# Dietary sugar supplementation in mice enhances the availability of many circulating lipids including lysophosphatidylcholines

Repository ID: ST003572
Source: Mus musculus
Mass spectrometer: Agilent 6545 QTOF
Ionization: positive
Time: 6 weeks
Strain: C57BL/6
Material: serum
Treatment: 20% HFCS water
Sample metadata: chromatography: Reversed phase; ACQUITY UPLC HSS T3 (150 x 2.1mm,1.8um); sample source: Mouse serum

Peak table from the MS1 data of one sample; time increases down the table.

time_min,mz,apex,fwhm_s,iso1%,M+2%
5.75,563.5,5.0e2,25,-,-
5.75,902.8,3.3e2,23,-,-
5.76,510.4,4.5e2,17,-,-
5.77,482.4,2.5e3,13,-,-
5.77,214.9,3.5e2,4,-,-
5.78,820.5,3.8e2,23,-,-
5.79,314.2,1.0e3,6,-,-
5.79,424.4,9.3e2,9,-,-
5.79,286.3,6.2e2,6,-,-
5.81,239.1,5.1e2,9,-,-
5.81,465.4,3.8e2,10,-,-
5.82,672.4,3.5e2,12,-,-
5.83,321.2,2.2e3,7,26,-
5.83,263.2,3.6e2,4,-,-
5.84,748.8,9.9e2,7,-,-
5.84,299.3,5.0e2,7,-,-
5.84,482.4,2.3e3,14,-,-
5.84,512.4,7.9e2,7,-,-
5.85,548.4,2.0e3,6,32,-
5.85,281.2,1.6e3,7,-,-
5.86,293.3,1.0e3,8,-,-
5.88,792.8,7.4e2,39,-,-
5.89,283.3,1.3e3,6,-,-
5.89,562.3,5.8e2,8,-,-
5.92,563.5,4.3e2,3,-,-
5.95,438.4,2.0e3,18,31,-
5.95,1320.7,4.6e2,84,-,-
5.95,464.4,4.4e2,24,-,-
5.95,380.3,4.2e2,6,-,-
5.95,501.4,3.8e2,4,-,-
5.96,468.4,9.9e2,8,38,-
5.96,195.1,3.4e2,11,-,-
5.96,434.8,3.2e2,3,-,-
5.98,616.5,3.2e2,14,-,-
5.98,421.4,6.3e2,22,-,-
5.98,820.5,3.8e2,3,-,-
5.98,390.9,3.7e2,4,-,-
5.99,462.8,4.0e2,11,-,-
5.99,465.4,3.4e2,2,-,-
5.99,1166.7,3.4e2,7,-,-
